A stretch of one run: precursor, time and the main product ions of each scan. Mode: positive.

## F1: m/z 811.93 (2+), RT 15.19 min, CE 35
No. & MZ & rel_int \\
1 & 736.64 & 1.000 \\
2 & 680.09 & 0.476 \\
3 & 1164.56 & 0.156 \\
4 & 722.69 & 0.148 \\
5 & 666.19 & 0.145 \\
6 & 737.43 & 0.129 \\
7 & 793.60 & 0.099 \\
8 & 681.07 & 0.097 \\
9 & 788.57 & 0.087 \\
10 & 1165.51 & 0.083 \\
11 & 1065.51 & 0.081 \\
12 & 787.89 & 0.071 \\
13 & 1221.70 & 0.065 \\
14 & 738.07 & 0.049 \\
15 & 1066.60 & 0.049 \\
16 & 1222.75 & 0.047 \\
17 & 727.77 & 0.044 \\
18 & 994.45 & 0.035 \\
19 & 723.72 & 0.035 \\

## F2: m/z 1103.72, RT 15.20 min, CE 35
No. & MZ & rel_int \\
1 & 665.24 & 1.000 \\
2 & 666.31 & 0.477 \\
3 & 1043.43 & 0.439 \\
4 & 1083.75 & 0.372 \\
5 & 1044.61 & 0.207 \\
6 & 647.40 & 0.171 \\
7 & 892.38 & 0.146 \\
8 & 1084.74 & 0.130 \\
9 & 486.40 & 0.126 \\
10 & 607.48 & 0.125 \\
11 & 485.45 & 0.113 \\
12 & 745.56 & 0.101 \\
13 & 667.33 & 0.100 \\
14 & 339.44 & 0.085 \\
15 & 893.48 & 0.076 \\
16 & 834.48 & 0.075 \\
17 & 648.21 & 0.066 \\
18 & 875.59 & 0.058 \\
19 & 1085.57 & 0.048 \\
20 & 598.44 & 0.047 \\
21 & 505.42 & 0.046 \\
22 & 537.47 & 0.046 \\
23 & 1045.51 & 0.043 \\
24 & 608.53 & 0.042 \\
25 & 746.38 & 0.041 \\
26 & 891.52 & 0.038 \\
27 & 632.40 & 0.037 \\
28 & 835.37 & 0.035 \\

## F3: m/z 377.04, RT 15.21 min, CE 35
No. & MZ & rel_int \\
1 & 308.01 & 1.000 \\
2 & 310.05 & 0.868 \\
3 & 309.22 & 0.197 \\

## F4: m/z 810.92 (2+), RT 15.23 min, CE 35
No. & MZ & rel_int \\
1 & 736.65 & 1.000 \\
2 & 680.11 & 0.490 \\
3 & 1164.56 & 0.206 \\
4 & 737.58 & 0.198 \\
5 & 666.57 & 0.142 \\
6 & 722.68 & 0.138 \\
7 & 681.08 & 0.135 \\
8 & 788.60 & 0.125 \\
9 & 1065.51 & 0.103 \\
10 & 1221.61 & 0.095 \\
11 & 1165.49 & 0.088 \\
12 & 787.93 & 0.085 \\
13 & 665.80 & 0.084 \\
14 & 793.27 & 0.069 \\
15 & 1166.67 & 0.059 \\
16 & 994.48 & 0.055 \\
17 & 1222.59 & 0.054 \\
18 & 727.55 & 0.053 \\
19 & 794.10 & 0.051 \\
20 & 679.42 & 0.050 \\
21 & 1066.61 & 0.045 \\
22 & 671.59 & 0.031 \\

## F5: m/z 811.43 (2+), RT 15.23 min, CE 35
No. & MZ & rel_int \\
1 & 737.15 & 1.000 \\
2 & 736.40 & 0.719 \\
3 & 680.57 & 0.558 \\
4 & 679.88 & 0.524 \\
5 & 1164.58 & 0.252 \\
6 & 666.14 & 0.240 \\
7 & 722.68 & 0.230 \\
8 & 793.55 & 0.157 \\
9 & 1165.53 & 0.155 \\
10 & 787.89 & 0.142 \\
11 & 1065.46 & 0.129 \\
12 & 1221.60 & 0.122 \\
13 & 788.53 & 0.111 \\
14 & 1166.66 & 0.086 \\
15 & 789.43 & 0.071 \\
16 & 681.71 & 0.065 \\
17 & 667.10 & 0.064 \\
18 & 1222.74 & 0.061 \\
19 & 1066.49 & 0.056 \\
20 & 671.64 & 0.055 \\
21 & 727.65 & 0.053 \\
22 & 794.51 & 0.042 \\
23 & 994.71 & 0.041 \\
24 & 728.46 & 0.038 \\
25 & 1223.82 & 0.036 \\
26 & 308.20 & 0.032 \\

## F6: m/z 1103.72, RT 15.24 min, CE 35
No. & MZ & rel_int \\
1 & 665.32 & 1.000 \\
2 & 666.45 & 0.376 \\
3 & 1043.34 & 0.334 \\
4 & 1083.61 & 0.265 \\
5 & 647.29 & 0.231 \\
6 & 1044.40 & 0.226 \\
7 & 1084.60 & 0.159 \\
8 & 485.34 & 0.134 \\
9 & 892.51 & 0.134 \\
10 & 486.34 & 0.129 \\
11 & 891.83 & 0.113 \\
12 & 339.32 & 0.099 \\
13 & 667.47 & 0.096 \\
14 & 1085.75 & 0.087 \\
15 & 893.51 & 0.084 \\
16 & 834.59 & 0.082 \\
17 & 607.48 & 0.061 \\
18 & 859.50 & 0.056 \\
19 & 391.11 & 0.054 \\
20 & 608.40 & 0.050 \\
21 & 536.42 & 0.046 \\
22 & 648.29 & 0.043 \\
23 & 514.92 & 0.041 \\
24 & 504.26 & 0.037 \\
25 & 633.27 & 0.036 \\
26 & 745.26 & 0.035 \\
27 & 1045.51 & 0.033 \\
28 & 875.20 & 0.033 \\

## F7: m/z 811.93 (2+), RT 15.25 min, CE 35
No. & MZ & rel_int \\
1 & 736.62 & 1.000 \\
2 & 680.58 & 0.334 \\
3 & 679.84 & 0.306 \\
4 & 737.62 & 0.239 \\
5 & 1164.61 & 0.194 \\
6 & 788.12 & 0.184 \\
7 & 666.13 & 0.155 \\
8 & 1165.66 & 0.123 \\
9 & 722.43 & 0.097 \\
10 & 1065.52 & 0.080 \\
11 & 723.16 & 0.077 \\
12 & 793.20 & 0.056 \\
13 & 1221.61 & 0.056 \\
14 & 1066.65 & 0.052 \\
15 & 794.21 & 0.051 \\
16 & 1222.62 & 0.049 \\
17 & 994.46 & 0.044 \\
18 & 789.17 & 0.043 \\
19 & 681.45 & 0.036 \\
20 & 727.77 & 0.033 \\
21 & 1166.76 & 0.032 \\

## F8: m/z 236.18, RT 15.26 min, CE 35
No. & MZ & rel_int \\
1 & 86.08 & 1.000 \\
2 & 87.09 & 0.052 \\

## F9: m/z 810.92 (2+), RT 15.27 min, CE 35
No. & MZ & rel_int \\
1 & 736.62 & 1.000 \\
2 & 680.09 & 0.534 \\
3 & 666.06 & 0.207 \\
4 & 1164.62 & 0.165 \\
5 & 722.63 & 0.164 \\
6 & 788.21 & 0.161 \\
7 & 737.46 & 0.135 \\
8 & 1165.63 & 0.106 \\
9 & 681.03 & 0.101 \\
10 & 793.26 & 0.095 \\
11 & 1221.66 & 0.092 \\
12 & 1065.54 & 0.081 \\
13 & 1222.67 & 0.058 \\
14 & 1066.55 & 0.052 \\
15 & 738.16 & 0.048 \\
16 & 794.10 & 0.046 \\
17 & 1166.63 & 0.045 \\
18 & 994.49 & 0.042 \\
19 & 667.14 & 0.042 \\
20 & 728.08 & 0.041 \\
21 & 789.09 & 0.039 \\
22 & 681.87 & 0.035 \\
23 & 1223.70 & 0.033 \\
24 & 308.28 & 0.030 \\

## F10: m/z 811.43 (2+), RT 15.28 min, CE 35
No. & MZ & rel_int \\
1 & 737.11 & 1.000 \\
2 & 736.40 & 0.885 \\
3 & 680.67 & 0.502 \\
4 & 679.89 & 0.500 \\
5 & 1164.57 & 0.292 \\
6 & 666.19 & 0.284 \\
7 & 722.70 & 0.232 \\
8 & 1165.61 & 0.196 \\
9 & 787.83 & 0.160 \\
10 & 788.63 & 0.144 \\
11 & 1222.61 & 0.125 \\
12 & 1065.55 & 0.118 \\
13 & 1221.63 & 0.105 \\
14 & 793.60 & 0.102 \\
15 & 727.61 & 0.071 \\
16 & 738.07 & 0.067 \\
17 & 994.50 & 0.065 \\
18 & 1166.60 & 0.062 \\
19 & 1066.58 & 0.058 \\
20 & 792.73 & 0.055 \\
21 & 723.82 & 0.048 \\
22 & 456.35 & 0.046 \\
23 & 728.63 & 0.046 \\
24 & 667.31 & 0.044 \\
25 & 308.28 & 0.043 \\
26 & 780.45 & 0.040 \\
27 & 995.59 & 0.038 \\
28 & 1223.62 & 0.036 \\

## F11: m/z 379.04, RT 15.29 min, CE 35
No. & MZ & rel_int \\
1 & 309.99 & 1.000 \\
2 & 312.14 & 0.323 \\
3 & 311.08 & 0.179 \\

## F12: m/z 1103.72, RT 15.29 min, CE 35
No. & MZ & rel_int \\
1 & 665.36 & 1.000 \\
2 & 666.48 & 0.368 \\
3 & 1043.49 & 0.282 \\
4 & 647.40 & 0.228 \\
5 & 1083.67 & 0.170 \\
6 & 1084.77 & 0.151 \\
7 & 1044.56 & 0.150 \\
8 & 485.44 & 0.129 \\
9 & 891.77 & 0.114 \\
10 & 607.40 & 0.104 \\
11 & 632.29 & 0.100 \\
12 & 486.48 & 0.096 \\
13 & 1085.73 & 0.079 \\
14 & 892.60 & 0.071 \\
15 & 339.23 & 0.067 \\
16 & 1045.69 & 0.065 \\
17 & 859.17 & 0.061 \\
18 & 667.37 & 0.060 \\
19 & 893.42 & 0.056 \\
20 & 745.35 & 0.056 \\
21 & 648.52 & 0.056 \\
22 & 536.31 & 0.047 \\
23 & 372.00 & 0.044 \\
24 & 834.52 & 0.040 \\
25 & 608.39 & 0.038 \\
26 & 746.27 & 0.036 \\
27 & 633.46 & 0.031 \\

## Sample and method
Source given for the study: Solanum melongena
MS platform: LTQ-FT (Thermo Fisher Scientific)
This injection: cultivar: Senryounigou; tissue: flesh of fruit; organism: Solanum melongena
Dataset: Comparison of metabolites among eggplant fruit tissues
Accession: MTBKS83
